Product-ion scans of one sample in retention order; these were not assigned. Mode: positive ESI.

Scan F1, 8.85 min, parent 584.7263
mid, 5-25%: 87.049	89.064	99.083	175.136	313.195	319.143	331.216	371.246	389.252	435.222	505.340	551.319	563.370	566.711	581.649
high, 25-60%: 117.095	447.295	582.872
top, above 60% of base peak: 581.381	581.715	582.054	582.375

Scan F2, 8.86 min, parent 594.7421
mid, 5-25%: 393.210
high, 25-60%: 87.049	89.065	99.085	115.080	133.089	157.127	233.176	313.198	331.212	349.186	371.236	418.257	523.305	563.373	581.351	592.381
top, above 60% of base peak: 117.095	175.134	389.251	447.291	505.336

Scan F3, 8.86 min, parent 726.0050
mid, 5-25%: 115.078	313.202	389.252	447.293	563.374	621.380	723.490
high, 25-60%: 99.086	117.059	157.106	157.126	186.126	233.178	389.214	447.254	505.326	563.341	679.428	722.489	722.992
top, above 60% of base peak: 117.095	175.137

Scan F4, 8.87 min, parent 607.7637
high, 25-60%: 89.065	133.090	313.203	371.238	393.210	411.250	440.271	469.289	498.309	506.339	509.301	563.375	567.335
top, above 60% of base peak: 117.094	175.134	331.212	389.252	447.292	505.336	605.387	605.728	606.060

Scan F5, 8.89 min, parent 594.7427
mid, 5-25%: 448.294	465.266	476.305
high, 25-60%: 87.048	89.065	99.083	133.089	175.137	233.180	313.199	331.211	349.184	371.238	407.230	523.317	563.379	581.349	591.880
top, above 60% of base peak: 117.095	389.252	447.292	505.332

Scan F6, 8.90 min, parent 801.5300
low, below 5%: 157.108	157.124	186.127	215.149	233.177	313.199	389.253	419.224	477.266	505.332	535.313	563.374	593.355	621.422	651.392	709.436	710.446	767.480
mid, 5-25%: 117.095	175.137	447.294
top, above 60% of base peak: 801.529

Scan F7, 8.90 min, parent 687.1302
mid, 5-25%: 177.115	233.181	313.199	506.344	627.370	679.455
high, 25-60%: 99.085	115.080	133.091	157.126	389.253	505.342	563.376	629.421	629.757	630.088	683.768	684.106	684.443
top, above 60% of base peak: 117.095	175.136	447.294

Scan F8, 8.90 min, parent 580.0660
mid, 5-25%: 233.172	299.143	363.197	390.254	421.241	425.267	487.322	506.329	537.328	577.036
high, 25-60%: 87.049	133.090	175.136	177.116	305.157	331.210	505.335	563.380	577.349
top, above 60% of base peak: 117.095	389.254	447.295

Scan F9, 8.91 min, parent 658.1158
mid, 5-25%: 361.218
high, 25-60%: 89.064	99.086	115.079	144.082	157.127	177.114	233.177	389.251	393.211	447.289	463.289	505.335	507.316	579.376	609.386	637.417	639.395	655.425
top, above 60% of base peak: 117.094	133.090	175.135

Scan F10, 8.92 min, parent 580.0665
high, 25-60%: 99.084	133.089	175.135	177.114	305.164	313.203	331.211	363.202	371.241	390.250	396.246	425.262	479.281	483.305	506.338	537.325	563.383	576.711
top, above 60% of base peak: 117.094	389.252	447.295	505.333

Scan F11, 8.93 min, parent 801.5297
low, below 5%: 99.085	157.107	157.123	175.136	186.128	205.112	233.176	361.182	389.251	419.227	447.292	477.268	505.335	535.310	563.375	593.349	651.398	709.436	767.476	768.476
mid, 5-25%: 117.094
top, above 60% of base peak: 801.529

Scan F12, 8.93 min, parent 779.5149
low, below 5%: 87.050	99.085	115.079	157.111	157.123	175.136	186.129	215.149	233.177	375.202	389.251	433.242	491.285	505.337	549.323	563.377	607.371	665.408	723.453
mid, 5-25%: 117.096	447.295
top, above 60% of base peak: 779.516

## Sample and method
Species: Mus musculus
Mass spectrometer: impact
Preparation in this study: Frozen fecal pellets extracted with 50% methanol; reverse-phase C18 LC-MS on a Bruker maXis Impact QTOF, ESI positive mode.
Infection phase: post
Treatment: uninfected control
Extract: 50% methanol
Method: LC-MS C18 positive ESI, maXis Impact
Material: feces
Health: healthy
Latitude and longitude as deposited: 32.84 N, 117.26 W
Time: day 10 post-infection
